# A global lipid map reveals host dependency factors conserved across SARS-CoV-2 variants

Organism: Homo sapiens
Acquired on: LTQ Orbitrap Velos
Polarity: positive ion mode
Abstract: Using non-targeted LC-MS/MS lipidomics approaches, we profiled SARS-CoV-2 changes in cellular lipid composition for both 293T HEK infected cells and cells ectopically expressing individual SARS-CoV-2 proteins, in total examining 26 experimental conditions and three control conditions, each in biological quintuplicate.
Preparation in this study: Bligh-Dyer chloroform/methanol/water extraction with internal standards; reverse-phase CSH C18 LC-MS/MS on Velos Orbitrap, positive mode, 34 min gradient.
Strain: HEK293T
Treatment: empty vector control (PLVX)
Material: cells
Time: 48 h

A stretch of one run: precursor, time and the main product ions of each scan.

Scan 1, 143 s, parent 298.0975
+++ >40% at m/z 136.0076.
++ 10-40% at m/z 163.0760; 280.3246; 281.2556.
+ <10% at m/z 263.2031.

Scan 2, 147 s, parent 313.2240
+++ >40% at m/z 201.1591.
++ 10-40% at m/z 171.1440; 199.1489.
+ <10% at m/z 255.2418; 285.3279.

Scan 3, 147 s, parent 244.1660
+++ >40% at m/z 143.1107.
++ 10-40% at m/z 147.1098; 173.1776; 212.1605; 226.2503.
+ <10% at m/z 128.1215; 155.1746; 159.1533; 201.1585.

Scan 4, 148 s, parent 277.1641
+++ >40% at m/z 221.2043; 231.2460; 259.1677.
++ 10-40% at m/z 90.0210; 123.1472; 149.1417; 193.2090; 201.0951; 203.0739; 218.2592; 219.2350; 235.2205; 260.2566.
+ <10% at m/z 121.0007; 135.1569; 141.0803; 159.1626; 171.1578; 217.0819; 234.2628; 245.2065.

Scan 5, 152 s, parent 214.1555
+++ >40% at m/z 117.0961; 143.1617.
++ 10-40% at m/z 84.0796; 129.1158; 169.1655; 171.1134; 185.0648; 196.0564.
+ <10% at m/z 112.0803; 140.1686; 154.0770; 157.1530; 158.0255; 168.1995; 179.1104; 184.2169.

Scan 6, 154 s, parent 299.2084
+++ >40% at m/z 198.1205.
++ 10-40% at m/z 155.1859; 256.1959; 267.2405; 281.2688.
+ <10% at m/z 184.2188; 222.0675; 239.2404; 264.1805; 282.2769.

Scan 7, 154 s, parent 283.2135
+++ >40% at m/z 171.1013.
++ 10-40% at m/z 89.0521; 133.0923; 169.0991; 177.1253; 255.1899.
+ <10% at m/z 86.0263; 167.1757; 238.2252; 239.2022; 265.2126.

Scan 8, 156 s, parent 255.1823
+++ >40% at m/z 172.9314; 187.0435.
++ 10-40% at m/z 104.8898; 155.1390; 237.1220.
+ <10% at m/z 91.0322; 212.7672.

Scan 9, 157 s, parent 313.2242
+++ >40% at m/z 201.1291.
++ 10-40% at m/z 169.0990; 171.1037; 199.1187; 285.1947.
+ <10% at m/z 238.1731.

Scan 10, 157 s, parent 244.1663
+++ >40% at m/z 143.0966.
++ 10-40% at m/z 147.1823; 226.2377.
+ <10% at m/z 116.0309; 173.2199; 184.1675; 201.0572.

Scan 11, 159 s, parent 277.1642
+++ >40% at m/z 203.1583; 217.1685; 221.1089; 259.1593.
++ 10-40% at m/z 164.1761; 219.1335; 233.0765; 245.1886; 248.1710.
+ <10% at m/z 123.0148; 150.1804; 175.2080; 189.0464; 213.0965; 215.2444; 231.2156; 243.2677.

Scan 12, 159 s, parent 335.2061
+++ >40% at m/z 303.1785.
++ 10-40% at m/z 222.2530; 234.1780; 253.1207; 317.2364.
+ <10% at m/z 146.8900; 191.2314; 215.0667; 231.1846; 233.2526; 248.2281; 265.1543; 269.9961; 273.2048; 274.2517; 278.2721; 288.2185; 299.2485; 326.7644.

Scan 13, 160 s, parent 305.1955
+++ >40% at m/z 287.2296.
++ 10-40% at m/z 223.0800; 273.0969.
+ <10% at m/z 215.2389; 225.1914; 231.2651; 249.1348; 261.2593; 269.3327; 273.7575; 288.2829.

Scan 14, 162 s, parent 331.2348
+++ >40% at m/z 185.1439.
++ 10-40% at m/z 199.1737; 256.2402.
+ <10% at m/z 187.1513.

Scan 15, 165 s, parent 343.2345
+++ >40% at m/z 201.1453.
++ 10-40% at m/z 199.1121; 282.2406.
+ <10% at m/z 116.1091.

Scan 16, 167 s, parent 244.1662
+++ >40% at m/z 143.1771.
++ 10-40% at m/z 147.1542; 212.2364; 226.1695.
+ <10% at m/z 173.1757; 201.2524.

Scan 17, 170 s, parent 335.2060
+++ >40% at m/z 317.2027.
++ 10-40% at m/z 199.2479; 233.2946; 265.2986; 267.1107; 275.1946; 316.3124.
+ <10% at m/z 128.9040; 131.1286; 201.1169; 217.0876; 245.1670; 252.9345; 264.2871; 278.3058; 285.2314; 290.9954; 299.3384; 303.3311; 308.2644.

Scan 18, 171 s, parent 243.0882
+++ >40% at m/z 110.0584; 142.0662; 167.8564; 225.1492.
++ 10-40% at m/z 141.0438; 151.1174; 161.0246; 197.1417; 200.2377; 211.2211; 224.1880.
+ <10% at m/z 81.0137; 106.1230; 155.0281; 183.1026; 198.8107; 215.2205.

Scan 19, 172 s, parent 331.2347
+++ >40% at m/z 185.1359.
++ 10-40% at m/z 187.1272; 199.1530; 253.0584; 256.2757; 313.3148.
+ <10% at m/z 249.0666; 250.0490; 255.2174; 270.2700.

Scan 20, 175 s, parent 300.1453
+++ >40% at m/z 283.1399.
++ 10-40% at m/z 198.1644; 256.2257; 268.3024; 282.2657.
+ <10% at m/z 168.9792; 215.1382; 240.0342.

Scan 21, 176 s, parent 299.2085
+++ >40% at m/z 281.3257.
++ 10-40% at m/z 133.1018; 168.0838; 183.1375; 199.1199; 217.1050; 227.1931; 239.0517; 254.2916; 264.2673; 267.1998.
+ <10% at m/z 123.0465; 153.1997; 158.1771; 200.2129; 212.0847; 214.1225; 224.0420; 237.2110; 242.0408; 253.1343; 263.2475; 280.2718.

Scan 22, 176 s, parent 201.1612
+++ >40% at m/z 160.1007.
++ 10-40% at m/z 116.1198; 141.1177; 183.1674.
+ <10% at m/z 159.0592.

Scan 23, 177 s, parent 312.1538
+++ >40% at m/z 211.1575.
++ 10-40% at m/z 269.2713; 280.2253; 294.3277; 295.3245.
+ <10% at m/z 130.1298; 147.1568; 166.0677; 212.2143; 223.2081.

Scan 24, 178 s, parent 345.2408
+++ >40% at m/z 104.9925; 202.1632; 203.1656; 262.9817; 284.2588; 345.2402.
++ 10-40% at m/z 116.0701; 117.0737; 199.1442; 200.1478; 201.1621.
+ <10% at m/z 118.0748; 158.8817; 174.2158; 180.9783; 181.1008; 218.0340; 220.9697; 342.3001.

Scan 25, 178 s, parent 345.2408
+++ >40% at m/z 202.1753; 203.1523; 284.2649.
++ 10-40% at m/z 201.1632; 262.9945.
+ <10% at m/z 200.1624; 327.3900.

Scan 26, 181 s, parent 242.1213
+++ >40% at m/z 98.0717; 117.1535; 206.2305; 225.2622.
++ 10-40% at m/z 83.0824; 106.0845; 205.2607.
+ <10% at m/z 167.1848.

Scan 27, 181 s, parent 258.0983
+++ >40% at m/z 240.2665; 241.1735.
++ 10-40% at m/z 112.0952; 142.1619; 155.1365; 171.1671; 199.1810; 213.2057; 230.9543.
+ <10% at m/z 59.0237; 160.0691; 239.2000.

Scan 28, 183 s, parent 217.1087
+++ >40% at m/z 155.0847; 173.1723; 199.2246.
++ 10-40% at m/z 111.1387; 123.1179; 157.0421.
+ <10% at m/z 129.1451; 158.0117.

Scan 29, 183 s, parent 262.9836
+++ >40% at m/z 245.2557.
++ 10-40% at m/z 105.0456; 121.0456; 128.0149; 141.1389; 161.1186; 175.1105; 217.1371; 244.1558.
+ <10% at m/z 143.8985.

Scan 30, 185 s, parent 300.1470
+++ >40% at m/z 283.2612.
++ 10-40% at m/z 255.2391; 282.1526.
+ <10% at m/z 81.0208; 115.0083; 135.1633; 156.1803; 198.1919; 218.9384; 253.2854; 264.3206; 268.2264.
